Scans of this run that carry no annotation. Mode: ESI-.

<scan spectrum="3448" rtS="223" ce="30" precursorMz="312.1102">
<mz>80.965 82.961 82.970 90.986 91.990 92.982 93.985 178.966 180.961 227.130</mz>
<rel_int>12 33 4 36 6 100 5 4 31 8</rel_int>
</scan>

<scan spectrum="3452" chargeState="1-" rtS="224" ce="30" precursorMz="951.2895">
<mz>178.967 218.947 292.929 309.103 380.909 381.912 511.045</mz>
<rel_int>9 11 5 16 100 6 16</rel_int>
</scan>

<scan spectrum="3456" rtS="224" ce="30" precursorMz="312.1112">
<mz>80.965 82.961 90.986 91.990 92.982 93.985 178.966 180.961 227.130</mz>
<rel_int>11 34 36 5 100 4 4 34 9</rel_int>
</scan>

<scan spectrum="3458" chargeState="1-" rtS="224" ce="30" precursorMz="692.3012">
<mz>80.966 87.010 90.986 154.155 178.966 309.102 310.107 519.948 521.317</mz>
<rel_int>13 7 59 8 71 100 26 7 8</rel_int>
</scan>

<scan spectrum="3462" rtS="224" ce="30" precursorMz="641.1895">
<mz>80.966 90.986 178.966 218.946 292.930 300.953 309.103 316.942 331.073 380.909 381.911 386.409 576.198</mz>
<rel_int>9 39 52 31 9 10 67 4 10 100 7 5 4</rel_int>
</scan>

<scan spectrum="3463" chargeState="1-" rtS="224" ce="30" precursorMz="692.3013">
<mz>90.986 132.840 153.835 178.967 309.103 310.106 311.102 431.863 598.124</mz>
<rel_int>65 23 26 48 100 57 36 23 29</rel_int>
</scan>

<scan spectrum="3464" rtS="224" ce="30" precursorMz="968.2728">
<mz>178.966 179.969 180.010 227.130 234.924 308.907 309.103 310.107 332.927 396.887 397.890 398.888 421.944 445.422 661.245</mz>
<rel_int>53 6 4 8 9 8 82 21 4 100 15 8 5 5 5</rel_int>
</scan>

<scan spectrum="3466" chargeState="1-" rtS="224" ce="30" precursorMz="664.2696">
<mz>80.966 90.986 178.966 227.130 229.889 309.102 310.106 311.101 404.891</mz>
<rel_int>6 35 50 7 4 100 29 7 7</rel_int>
</scan>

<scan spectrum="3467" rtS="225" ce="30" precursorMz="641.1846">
<mz>80.965 90.986 178.966 218.946 292.929 300.952 309.102 310.107 316.945 331.071 380.909 381.910</mz>
<rel_int>8 44 49 29 10 10 74 7 5 8 100 13</rel_int>
</scan>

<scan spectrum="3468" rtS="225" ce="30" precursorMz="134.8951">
<mz>134.048 134.895 135.032</mz>
<rel_int>7 100 4</rel_int>
</scan>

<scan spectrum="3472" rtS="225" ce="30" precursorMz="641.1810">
<mz>80.966 90.986 178.966 218.946 292.929 300.953 309.102 331.072 380.909 381.911 429.073</mz>
<rel_int>9 29 42 28 10 13 62 7 100 9 5</rel_int>
</scan>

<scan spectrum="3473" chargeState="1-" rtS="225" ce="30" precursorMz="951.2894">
<mz>178.967 218.946 219.948 240.133 309.102 310.107 380.909 381.911 382.906 511.049 512.049 513.045</mz>
<rel_int>11 14 6 5 24 9 76 56 100 7 9 16</rel_int>
</scan>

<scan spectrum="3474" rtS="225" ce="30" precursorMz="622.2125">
<mz>76.232 85.902 96.556 124.276 229.984</mz>
<rel_int>81 71 76 74 100</rel_int>
</scan>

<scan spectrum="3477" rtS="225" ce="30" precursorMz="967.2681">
<mz>147.947 178.966 227.130 234.922 307.823 308.906 309.102 309.143 310.105 332.928 396.887 396.949 397.889 527.019 646.651 726.398 956.831</mz>
<rel_int>4 60 7 8 4 8 100 7 6 5 100 8 4 8 4 4 5</rel_int>
</scan>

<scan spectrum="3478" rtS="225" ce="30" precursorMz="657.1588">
<mz>234.923 308.907 309.104 396.886</mz>
<rel_int>22 18 8 100</rel_int>
</scan>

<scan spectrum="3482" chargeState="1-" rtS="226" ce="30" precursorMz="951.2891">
<mz>178.966 218.946 219.948 292.929 300.952 309.103 380.846 380.909 381.911 382.910 511.048 512.051 942.771</mz>
<rel_int>11 11 4 7 5 15 5 100 36 10 16 8 4</rel_int>
</scan>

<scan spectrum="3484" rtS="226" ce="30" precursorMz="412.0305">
<mz>88.284 112.574 116.929 133.287 155.983 190.032 362.603</mz>
<rel_int>80 91 100 77 85 92 88</rel_int>
</scan>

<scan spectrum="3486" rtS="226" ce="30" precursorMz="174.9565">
<mz>44.998 118.967 146.962 174.957</mz>
<rel_int>20 8 100 7</rel_int>
</scan>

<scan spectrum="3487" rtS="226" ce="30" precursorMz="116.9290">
<mz>43.924 73.030 99.926 116.929</mz>
<rel_int>2 5 3 100</rel_int>
</scan>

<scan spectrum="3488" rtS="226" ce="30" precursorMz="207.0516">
<mz>143.051 207.054</mz>
<rel_int>100 19</rel_int>
</scan>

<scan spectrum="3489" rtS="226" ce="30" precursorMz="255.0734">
<mz>51.231 69.397 184.571</mz>
<rel_int>93 98 100</rel_int>
</scan>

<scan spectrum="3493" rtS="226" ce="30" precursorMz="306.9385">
<mz>99.927 207.013 242.976 243.977 306.939</mz>
<rel_int>22 8 100 7 15</rel_int>
</scan>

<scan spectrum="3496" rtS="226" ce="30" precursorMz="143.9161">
<mz>99.926 143.916</mz>
<rel_int>100 30</rel_int>
</scan>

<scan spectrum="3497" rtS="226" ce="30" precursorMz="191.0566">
<mz>74.022 120.058 129.020 173.046 191.055</mz>
<rel_int>39 40 81 100 48</rel_int>
</scan>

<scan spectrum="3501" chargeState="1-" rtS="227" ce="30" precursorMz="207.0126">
<mz>143.051 207.013</mz>
<rel_int>3 100</rel_int>
</scan>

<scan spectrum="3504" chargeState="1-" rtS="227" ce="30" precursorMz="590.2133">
<mz>68.225 172.095 191.271 265.246 441.389</mz>
<rel_int>94 100 93 83 100</rel_int>
</scan>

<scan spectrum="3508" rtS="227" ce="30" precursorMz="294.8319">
<mz>60.063 66.043 276.822</mz>
<rel_int>10 12 100</rel_int>
</scan>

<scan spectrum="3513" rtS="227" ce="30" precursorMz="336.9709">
<mz>66.250 75.872 83.917 84.574 150.361 207.012</mz>
<rel_int>10 11 12 10 10 100</rel_int>
</scan>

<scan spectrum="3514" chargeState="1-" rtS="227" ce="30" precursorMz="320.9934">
<mz>184.247 189.684 207.013 277.979 294.605</mz>
<rel_int>8 7 100 10 8</rel_int>
</scan>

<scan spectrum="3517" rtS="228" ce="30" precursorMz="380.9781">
<mz>98.582 132.976 289.229</mz>
<rel_int>85 100 85</rel_int>
</scan>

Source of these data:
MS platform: Thermo Orbitrap Exploris 120
Study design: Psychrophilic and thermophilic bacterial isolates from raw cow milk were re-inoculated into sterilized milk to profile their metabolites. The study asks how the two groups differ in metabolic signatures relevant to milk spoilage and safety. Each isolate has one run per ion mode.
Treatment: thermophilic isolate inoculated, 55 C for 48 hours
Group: thermophile
Material: sterilized milk culture
Method: negative ion mode
Strain: isolate FR1
Project: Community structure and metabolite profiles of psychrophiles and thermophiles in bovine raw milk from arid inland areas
